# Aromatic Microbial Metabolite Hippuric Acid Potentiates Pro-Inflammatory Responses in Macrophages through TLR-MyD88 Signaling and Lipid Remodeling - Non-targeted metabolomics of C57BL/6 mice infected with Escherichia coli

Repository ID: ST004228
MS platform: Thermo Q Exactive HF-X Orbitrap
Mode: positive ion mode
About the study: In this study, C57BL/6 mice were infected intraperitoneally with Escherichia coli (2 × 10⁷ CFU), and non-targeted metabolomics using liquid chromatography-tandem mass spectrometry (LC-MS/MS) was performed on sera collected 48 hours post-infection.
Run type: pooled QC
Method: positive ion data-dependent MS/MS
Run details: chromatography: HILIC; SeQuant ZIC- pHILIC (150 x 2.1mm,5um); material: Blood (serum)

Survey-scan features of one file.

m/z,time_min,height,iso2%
274.9109,16.15,8.5e7,-
340.8827,16.15,5.1e7,-
446.8472,16.15,2.1e7,3
208.9391,16.15,1.2e7,-
486.8399,16.15,1.1e7,2
62.9821,16.16,5.3e7,-
64.0161,16.16,4.4e7,-
62.9821,16.17,5.5e7,-
296.9188,16.17,1.7e7,2
212.9364,16.17,8.8e6,-
380.8753,16.19,3.0e7,-
274.9366,16.20,1.5e7,-
106.9719,16.20,8.7e6,-
380.9011,16.20,8.5e6,-
128.9538,16.22,5.1e8,-
62.9821,16.23,5.2e7,-
64.0161,16.23,4.2e7,-
64.0161,16.26,4.3e7,-
128.9538,16.30,3.5e8,-
62.9821,16.31,3.1e7,-
64.0161,16.31,2.5e7,-
144.9278,16.32,3.8e7,8
212.0956,16.32,1.7e7,-
78.9559,16.34,1.0e7,-
184.9205,16.35,9.0e6,-
62.9821,16.37,1.6e7,-
114.0917,16.37,8.5e6,-
62.9821,16.40,1.2e7,-
64.0161,16.40,1.1e7,-
78.9560,16.41,1.1e7,-
114.0918,16.44,8.7e6,-
160.9019,16.45,1.3e7,14
193.9984,16.45,9.0e6,-
94.9299,16.49,1.2e7,-
94.9299,16.57,1.2e7,-
212.0957,16.58,3.3e7,-
176.9718,16.58,2.3e7,-
193.9984,16.61,1.2e7,-
114.0917,16.73,8.6e6,-
176.9718,16.74,2.9e7,-
